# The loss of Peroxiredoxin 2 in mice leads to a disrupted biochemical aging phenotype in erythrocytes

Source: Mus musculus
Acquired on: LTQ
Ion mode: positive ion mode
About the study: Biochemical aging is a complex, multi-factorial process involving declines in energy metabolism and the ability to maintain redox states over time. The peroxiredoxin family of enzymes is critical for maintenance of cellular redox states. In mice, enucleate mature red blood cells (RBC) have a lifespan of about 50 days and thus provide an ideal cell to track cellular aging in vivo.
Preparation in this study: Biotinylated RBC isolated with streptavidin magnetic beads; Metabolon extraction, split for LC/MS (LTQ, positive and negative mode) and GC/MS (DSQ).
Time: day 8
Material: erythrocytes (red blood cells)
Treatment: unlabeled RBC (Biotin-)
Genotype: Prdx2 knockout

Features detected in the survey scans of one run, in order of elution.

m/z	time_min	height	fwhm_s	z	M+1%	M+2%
872.3	5.80	5.1e4	8	1	78	-
432.3	5.80	4.3e4	7	-	-	-
856.7	5.80	3.8e4	4	-	-	-
854.5	5.80	3.8e4	4	-	-	-
585.2	5.80	3.8e4	4	-	-	-
524.2	5.80	3.5e4	6	-	-	-
315.2	5.80	3.3e4	6	-	-	-
188.1	5.80	2.7e4	12	-	-	-
505.3	5.80	2.6e4	6	-	-	-
664.6	5.80	2.5e4	2	-	-	-
333.3	5.80	2.2e4	8	-	-	-
538.7	5.80	1.8e4	4	-	-	-
955.0	5.80	1.7e4	3	-	-	-
649.3	5.80	1.2e4	3	-	-	-
868.5	5.81	8.3e4	4	1	71	-
204.2	5.81	7.9e4	27	-	-	-
362.2	5.81	5.3e4	8	-	-	-
532.1	5.81	3.7e4	4	-	-	-
880.5	5.81	3.1e4	4	-	-	-
213.1	5.81	2.6e4	9	-	-	-
716.0	5.81	2.4e4	5	-	-	-
512.3	5.81	2.2e4	2	-	-	-
517.6	5.81	1.8e4	4	-	-	-
253.3	5.81	1.8e4	5	-	-	-
909.6	5.81	1.5e4	4	-	-	-
613.5	5.81	1.4e4	3	-	-	-
501.6	5.81	5.0e4	2	-	-	-
871.6	5.81	4.0e4	6	-	-	-
843.8	5.81	3.2e4	6	-	-	-
881.6	5.81	3.2e4	2	-	-	-
561.4	5.81	2.3e4	7	-	-	-
517.3	5.81	2.2e4	12	-	-	-
296.2	5.81	2.2e4	3	-	-	-
276.1	5.81	2.0e4	2	-	-	-
600.4	5.81	1.8e4	3	-	-	-
252.1	5.81	1.7e4	8	-	-	-
551.6	5.81	1.6e4	4	-	-	-
631.8	5.81	1.3e4	5	-	-	-
828.3	5.82	4.7e4	5	-	-	-
897.4	5.82	3.6e4	2	-	-	-
